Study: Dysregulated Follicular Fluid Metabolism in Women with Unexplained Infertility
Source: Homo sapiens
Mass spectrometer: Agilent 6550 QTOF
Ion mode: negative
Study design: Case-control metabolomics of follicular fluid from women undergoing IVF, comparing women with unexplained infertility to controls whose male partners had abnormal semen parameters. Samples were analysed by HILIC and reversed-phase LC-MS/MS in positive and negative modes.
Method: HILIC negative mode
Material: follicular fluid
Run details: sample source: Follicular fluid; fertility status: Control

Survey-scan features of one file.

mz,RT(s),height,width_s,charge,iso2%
848.917,1254,1.0e3,15,-,-
867.004,1254,1.0e3,130,-,-
847.004,1254,1.0e3,144,-,-
554.994,1254,9.9e2,48,-,-
895.007,1254,9.8e2,32,-,-
588.993,1254,9.8e2,141,-,-
981.018,1254,9.6e2,31,-,-
884.015,1254,8.2e2,20,-,-
316.980,1255,1.5e3,59,-,-
234.978,1255,1.4e3,11,-,-
278.982,1255,1.4e3,33,-,-
903.005,1255,1.2e3,69,-,-
965.010,1255,1.2e3,53,-,-
995.021,1255,1.2e3,68,-,-
939.015,1255,1.2e3,141,-,-
945.012,1255,1.1e3,27,-,-
947.011,1255,1.1e3,29,-,-
454.985,1255,1.1e3,71,-,-
931.010,1255,1.1e3,105,-,-
993.013,1255,1.1e3,62,-,-
923.004,1255,1.1e3,51,-,-
999.022,1255,1.1e3,100,-,-
963.006,1255,1.1e3,61,-,-
977.010,1255,1.0e3,78,-,-
825.002,1255,1.0e3,158,-,-
694.999,1255,1.0e3,16,-,-
789.002,1255,1.0e3,33,-,-
973.019,1255,1.0e3,104,-,-
217.021,1255,9.7e2,41,-,-
927.006,1255,9.6e2,22,-,-
710.997,1255,9.4e2,37,-,-
650.990,1255,8.6e2,33,-,-
998.023,1255,8.2e2,18,-,-
568.995,1255,8.2e2,14,-,-
206.983,1257,1.5e3,24,-,-
897.009,1257,1.3e3,121,-,-
907.010,1257,1.3e3,111,-,-
949.012,1257,1.2e3,74,-,-
721.001,1257,1.2e3,19,-,-
975.010,1257,1.2e3,56,-,-
985.021,1257,1.1e3,112,-,-
398.989,1257,1.1e3,26,-,-
307.028,1257,1.1e3,41,-,-
298.988,1257,1.1e3,56,-,-
905.007,1257,1.1e3,70,-,-
957.016,1257,1.1e3,113,-,-
390.980,1257,1.1e3,39,-,-
937.007,1257,1.1e3,72,-,-
857.004,1257,1.0e3,95,-,-
911.007,1257,1.0e3,64,-,-
901.008,1257,9.8e2,58,-,-
221.079,1260,1.4e3,10,-,-
235.094,1260,1.4e3,14,-,-
941.013,1260,1.2e3,81,-,-
971.015,1260,1.1e3,93,-,-
915.007,1260,1.1e3,31,-,-
919.007,1260,1.1e3,79,-,-
959.010,1260,1.1e3,75,1,-
921.005,1260,1.0e3,56,-,-
955.014,1260,1.0e3,82,-,-
987.023,1260,9.0e2,62,-,-
562.986,1260,8.9e2,15,-,-
418.985,1260,8.0e2,26,-,-
431.161,1263,1.0e3,78,-,-
994.919,1263,7.5e2,10,-,-
534.911,1268,1.0e3,10,-,-
366.933,1268,9.9e2,15,-,-
562.861,1270,1.4e3,10,-,-
694.948,1270,8.8e2,15,-,-
390.118,1275,1.1e3,95,-,-
177.034,1275,7.4e2,15,-,-
493.360,1278,1.5e3,33,-,-
262.983,1278,1.1e3,17,-,-
921.017,1278,1.1e3,71,-,-
328.976,1278,8.6e2,19,-,-
308.991,1278,7.9e2,32,-,-
602.987,1278,7.1e2,17,-,-
330.974,1281,1.6e3,30,-,-
194.984,1281,1.4e3,27,-,-
254.982,1281,1.3e3,21,-,-
254.039,1281,1.3e3,41,-,-
797.013,1281,1.0e3,68,-,-
965.016,1281,9.8e2,80,-,-
799.007,1281,9.6e2,52,-,-
917.013,1281,8.9e2,62,-,-
354.991,1281,8.7e2,22,-,-
737.001,1281,8.3e2,16,-,-
520.987,1281,8.2e2,32,-,-
544.990,1281,8.2e2,38,-,-
649.001,1281,8.2e2,36,-,-
504.988,1281,8.0e2,39,-,-
855.005,1281,7.7e2,47,-,-
596.996,1281,7.3e2,24,-,-
608.996,1281,7.3e2,41,-,-
461.157,1281,7.2e2,31,-,-
744.997,1281,6.9e2,18,-,-
343.096,1283,1.6e3,34,-,-
244.980,1283,1.3e3,19,-,-
220.979,1283,1.2e3,13,-,-
240.985,1283,1.0e3,24,-,-
795.003,1283,1.0e3,78,-,-
208.979,1283,1.0e3,24,-,-
502.200,1283,9.5e2,104,-,-
253.012,1283,9.2e2,49,-,-
753.008,1283,8.9e2,99,-,-
714.996,1283,8.6e2,21,-,-
304.985,1283,8.5e2,31,-,-
568.997,1283,8.2e2,33,-,-
420.989,1283,8.2e2,67,-,-
510.996,1283,8.1e2,81,-,-
428.996,1283,7.8e2,12,-,-
474.987,1283,7.8e2,16,-,-
348.987,1283,7.3e2,24,-,-
204.985,1287,1.2e3,61,-,-
162.997,1287,1.2e3,79,-,-
216.985,1287,1.2e3,92,-,-
911.014,1287,1.0e3,54,-,-
309.044,1287,1.0e3,51,-,-
372.114,1287,1.0e3,45,-,-
997.014,1287,9.8e2,34,-,-
228.986,1287,9.7e2,21,-,-
993.024,1287,8.9e2,80,-,-
937.019,1287,8.8e2,45,-,-
300.988,1287,8.7e2,27,-,-
573.236,1287,8.5e2,32,-,-
903.018,1287,8.1e2,24,-,-
666.999,1287,8.1e2,35,-,-
356.986,1287,8.1e2,31,-,-
528.215,1287,8.0e2,45,-,-
422.988,1287,7.7e2,22,-,-
438.978,1287,7.1e2,18,-,-
532.998,1287,7.0e2,35,-,-
324.976,1290,1.6e3,14,-,-
413.123,1290,1.6e3,67,-,-
411.149,1290,1.4e3,11,-,-
168.986,1290,1.3e3,21,-,-
224.992,1290,1.2e3,14,-,-
184.980,1290,1.0e3,37,-,-
218.984,1290,9.7e2,21,-,-
843.011,1290,9.4e2,16,-,-
983.024,1290,9.3e2,31,-,-
669.004,1290,8.9e2,82,-,-
869.015,1290,8.8e2,56,-,-
366.986,1290,8.7e2,27,-,-
276.988,1290,8.5e2,31,-,-
146.020,1290,8.4e2,21,-,-
340.993,1290,8.4e2,22,-,-
402.990,1290,8.0e2,33,-,-
747.006,1290,7.9e2,27,-,-
763.009,1290,7.5e2,14,-,-
286.988,1290,7.1e2,18,-,-
279.156,1292,1.6e3,13,-,-
386.138,1292,1.5e3,122,-,-
210.987,1292,1.3e3,16,-,-
455.108,1292,9.4e2,32,-,-
789.011,1292,9.2e2,24,-,-
895.009,1292,9.2e2,86,-,-
963.016,1292,9.0e2,75,-,-
415.125,1292,8.8e2,69,-,-
186.995,1292,8.5e2,15,-,-
655.001,1292,7.2e2,21,-,-
532.986,1292,7.1e2,29,-,-
580.992,1292,7.0e2,12,-,-
182.986,1294,1.2e3,18,-,-
188.992,1294,1.0e3,34,-,-
327.007,1294,1.0e3,66,-,-
238.991,1294,1.0e3,39,-,-
485.170,1294,9.5e2,29,-,-
496.991,1294,9.4e2,44,-,-
959.020,1294,9.3e2,27,-,-
140.989,1294,8.8e2,13,-,-
142.988,1294,8.7e2,22,-,-
524.993,1294,8.5e2,47,-,-
237.110,1294,7.8e2,10,-,-
258.993,1294,7.8e2,24,-,-
522.991,1294,7.5e2,74,-,-
590.987,1294,6.8e2,22,-,-
564.992,1294,6.7e2,29,-,-
401.108,1297,1.3e3,30,-,-
847.016,1297,9.5e2,21,-,-
913.016,1297,9.3e2,92,-,-
512.995,1297,9.2e2,103,-,-
290.980,1297,9.0e2,10,-,-
178.989,1297,8.9e2,23,-,-
560.986,1297,8.8e2,36,-,-
997.029,1297,8.8e2,59,-,-
166.991,1297,8.7e2,22,-,-
574.995,1297,8.5e2,46,-,-
677.000,1297,8.1e2,77,-,-
915.008,1297,8.0e2,19,-,-
618.999,1297,7.5e2,50,-,-
644.992,1297,6.9e2,15,-,-
209.002,1297,6.7e2,23,-,-
307.150,1300,1.1e3,30,-,-
177.036,1300,9.0e2,43,-,-
330.074,1300,8.8e2,22,-,-
560.994,1300,7.9e2,69,-,-
853.012,1300,7.3e2,23,-,-
576.993,1300,6.8e2,19,-,-
467.297,1302,1.6e3,39,-,-
